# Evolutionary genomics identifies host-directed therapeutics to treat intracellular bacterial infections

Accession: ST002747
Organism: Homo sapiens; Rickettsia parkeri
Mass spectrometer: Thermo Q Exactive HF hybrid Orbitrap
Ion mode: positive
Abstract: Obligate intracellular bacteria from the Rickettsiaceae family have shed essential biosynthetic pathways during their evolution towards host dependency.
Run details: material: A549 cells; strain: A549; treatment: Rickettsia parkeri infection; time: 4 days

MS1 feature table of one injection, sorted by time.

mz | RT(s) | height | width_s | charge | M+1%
857.6745 | 284 | 1.1e6 | 6 | - | -
1420.0711 | 285 | 2.3e6 | 8 | - | -
1507.0846 | 285 | 1.7e6 | 4 | - | -
824.5436 | 285 | 1.3e6 | 3 | - | -
1024.6770 | 285 | 9.2e6 | 4 | 1 | 55
1531.0941 | 285 | 4.3e6 | 6 | 1 | 113
1505.0778 | 285 | 2.9e6 | 7 | - | -
1525.1034 | 285 | 1.8e6 | 6 | - | -
1041.7056 | 285 | 1.2e6 | 3 | - | -
778.5728 | 285 | 1.2e6 | 3 | - | -
930.5978 | 285 | 9.1e5 | 4 | - | -
906.5978 | 286 | 4.9e6 | 6 | 1 | 27
678.5430 | 286 | 4.4e6 | 5 | 1 | 36
815.6114 | 286 | 1.1e6 | 6 | - | -
1557.1076 | 286 | 1.0e6 | 3 | - | -
730.1734 | 286 | 9.4e5 | 2 | - | -
834.5882 | 286 | 4.2e6 | 7 | 1 | 46
691.5747 | 286 | 4.2e6 | 4 | 1 | 47
728.5591 | 286 | 2.7e6 | 9 | 1 | 60
888.5997 | 286 | 2.6e6 | 4 | 1 | 60
728.5223 | 286 | 2.0e6 | 5 | 1 | 46
916.5909 | 286 | 1.9e6 | 6 | - | -
797.5304 | 286 | 1.4e6 | 4 | - | -
871.5689 | 286 | 3.3e6 | 5 | 1 | 51
628.5378 | 286 | 2.3e6 | 7 | - | -
883.6033 | 286 | 1.3e6 | 3 | - | -
708.4954 | 286 | 1.1e6 | 3 | - | -
764.5583 | 287 | 6.4e6 | 5 | 1 | 53
1524.1029 | 287 | 2.0e6 | 7 | - | -
611.5406 | 287 | 1.8e6 | 4 | - | -
814.5715 | 287 | 1.6e6 | 5 | - | -
798.5283 | 287 | 1.4e6 | 3 | - | -
662.5117 | 287 | 4.3e6 | 4 | 1 | 35
1463.0875 | 287 | 3.6e6 | 3 | 1 | 52
1437.0706 | 287 | 2.5e6 | 2 | - | -
1519.0906 | 287 | 1.6e6 | 3 | 1 | 96
1496.0912 | 287 | 1.5e6 | 5 | 1 | 106
818.6599 | 287 | 1.3e6 | 3 | - | -
1445.0593 | 287 | 1.2e6 | 2 | - | -
1499.1122 | 287 | 1.1e6 | 2 | - | -
